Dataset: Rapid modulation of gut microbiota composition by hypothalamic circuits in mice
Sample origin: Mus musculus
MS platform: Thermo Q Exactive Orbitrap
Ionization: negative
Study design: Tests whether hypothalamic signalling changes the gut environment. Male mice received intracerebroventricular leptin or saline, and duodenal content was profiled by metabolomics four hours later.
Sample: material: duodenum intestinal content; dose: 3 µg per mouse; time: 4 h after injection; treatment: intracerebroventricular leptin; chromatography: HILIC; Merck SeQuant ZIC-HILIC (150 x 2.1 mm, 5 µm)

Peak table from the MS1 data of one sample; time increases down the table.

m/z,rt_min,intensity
191.0204,30.68,2.6e4
66.0097,30.73,4.3e5
182.9822,30.73,4.3e5
182.9233,30.73,7.9e4
194.1043,30.73,3.3e4
118.0240,30.73,1.9e4
83.0255,30.79,4.7e5
90.9814,30.79,1.7e5
138.0320,30.79,1.0e5
137.0003,30.79,6.3e4
92.0106,30.79,4.1e4
175.0617,30.79,2.8e4
128.9955,30.79,2.4e4
177.9139,30.79,2.4e4
189.0777,30.79,2.2e4
145.0167,30.79,2.1e4
63.0080,30.79,1.9e4
91.0283,30.84,1.5e5
112.9825,30.84,6.8e4
100.0048,30.84,4.0e4
115.0413,30.84,3.5e4
101.9819,30.84,2.8e4
303.2327,30.84,2.8e4
280.8539,30.84,2.8e4
353.2005,30.84,2.7e4
197.0439,30.84,2.3e4
133.9965,30.84,2.0e4
419.0109,30.84,1.6e4
182.9703,30.90,3.4e4
178.8436,30.90,2.3e4
147.9714,30.90,2.2e4
183.0093,30.90,2.2e4
82.0301,30.90,2.1e4
187.0266,30.95,2.6e4
87.0035,30.95,2.3e4
154.9293,30.95,1.9e4
125.0005,31.00,6.4e4
168.8588,31.00,4.1e4
297.9848,31.00,3.1e4
73.9707,31.00,2.3e4
108.0136,31.00,2.1e4
148.0165,31.00,2.1e4
90.9802,31.06,9.0e4
452.3019,31.06,2.9e4
133.9929,31.06,2.0e4
91.0004,31.11,2.2e5
146.9730,31.11,5.2e4
132.0314,31.11,2.7e4
150.0319,31.11,2.7e4
240.9108,31.11,2.4e4
174.9649,31.11,2.2e4
182.9815,31.17,4.1e5
66.0097,31.17,4.1e5
193.8550,31.17,3.2e4
172.9585,31.17,3.2e4
200.0322,31.17,2.8e4
291.8985,31.17,2.6e4
780.2316,31.17,2.6e4
159.9730,31.17,2.5e4
132.8691,31.22,6.7e5
112.9909,31.22,8.1e4
382.1308,31.22,2.7e4
143.0361,31.22,2.6e4
157.0518,31.27,2.5e4
145.0165,31.27,2.2e4
181.9482,31.27,1.9e4
167.0474,31.27,1.8e4
122.0372,31.33,2.2e4
182.9821,31.38,4.6e5
84.9911,31.38,1.4e5
166.0268,31.38,3.8e4
191.8596,31.38,3.6e4
273.0758,31.38,3.6e4
99.0095,31.38,2.9e4
192.9296,31.38,2.5e4
119.0263,31.38,2.2e4
147.0212,31.38,2.1e4
303.2326,31.38,2.0e4
155.8668,31.38,2.0e4
125.8742,31.38,1.6e4
91.0016,31.43,6.2e5
83.0255,31.43,4.7e5
162.8429,31.43,9.6e4
140.9873,31.43,7.8e4
146.9606,31.43,5.2e4
149.9889,31.43,4.3e4
137.0117,31.43,2.6e4
113.0189,31.43,2.1e4
192.0344,31.43,1.8e4
66.0097,31.49,4.4e5
182.9701,31.49,3.6e4
181.9005,31.49,3.1e4
142.9828,31.49,2.5e4
73.0296,31.49,1.9e4
91.0276,31.54,1.7e5
90.9805,31.54,1.2e5
91.9908,31.54,4.4e4
229.0863,31.54,4.4e4
92.0106,31.54,4.1e4
282.9407,31.54,2.6e4
177.0426,31.54,2.4e4
247.9888,31.54,2.4e4
86.9973,31.54,2.3e4
109.0169,31.54,1.7e4
183.0051,31.60,1.5e5
183.0084,31.60,3.7e4
173.0472,31.60,3.5e4
155.9950,31.60,1.9e4
137.0004,31.65,6.1e4
258.8189,31.71,3.3e4
98.0257,31.71,2.7e4
183.0203,31.71,2.4e4
253.8343,31.71,1.9e4
66.0097,31.76,4.6e5
173.0829,31.76,3.7e4
123.9356,31.76,3.3e4
222.8962,31.76,3.0e4
195.0520,31.76,2.7e4
193.0364,31.76,2.5e4
191.0201,31.76,2.5e4
156.0675,31.76,1.7e4
84.0096,31.81,1.2e5
61.9902,31.81,6.1e4
119.9500,31.81,3.9e4
189.0778,31.81,2.3e4
146.0219,31.81,1.9e4
91.0016,31.87,6.5e5
149.9891,31.87,4.3e4
160.0169,31.87,1.9e4
61.9900,31.92,7.2e4
267.0206,31.92,3.1e4
197.0437,31.92,2.7e4
205.0373,31.92,2.4e4
162.9136,31.92,1.8e4
139.9173,31.98,1.6e4
83.0255,32.03,4.7e5
452.3011,32.03,3.5e4
155.8668,32.03,3.1e4
84.0207,32.03,2.6e4
175.0618,32.03,2.4e4
119.9871,32.03,2.1e4
82.9723,32.09,4.2e5
157.0518,32.09,2.5e4
81.9786,32.09,1.8e4
220.8736,32.14,2.8e4
204.9325,32.14,2.4e4
221.8426,32.14,2.4e4
120.9292,32.14,2.4e4
91.0213,32.14,2.0e4
125.8742,32.14,1.9e4
69.9991,32.14,1.8e4
154.9294,32.14,1.8e4
91.0147,32.19,5.3e4
178.0116,32.19,2.1e4
73.0296,32.19,1.9e4
66.0097,32.25,4.5e5
229.0886,32.25,3.6e4
184.9852,32.25,2.6e4
297.9849,32.25,2.5e4
200.9320,32.25,2.1e4
91.0279,32.30,1.6e5
112.9908,32.30,8.8e4
140.0113,32.30,6.9e4
179.0217,32.30,2.4e4
181.9484,32.30,2.0e4
127.0526,32.35,2.4e4
262.9372,32.41,2.4e4
307.8729,32.41,2.2e4
91.0013,32.46,6.6e5
159.9730,32.46,2.6e4
89.0251,32.51,7.0e5
66.0097,32.51,4.3e5
121.9525,32.51,3.1e4
212.9798,32.51,3.0e4
99.0095,32.51,2.6e4
166.9089,32.51,2.3e4
90.9809,32.57,1.6e5
96.9610,32.57,7.9e4
199.8875,32.62,2.6e4
183.0416,32.62,1.9e4
146.9195,32.73,1.9e4
261.8126,32.79,2.1e4
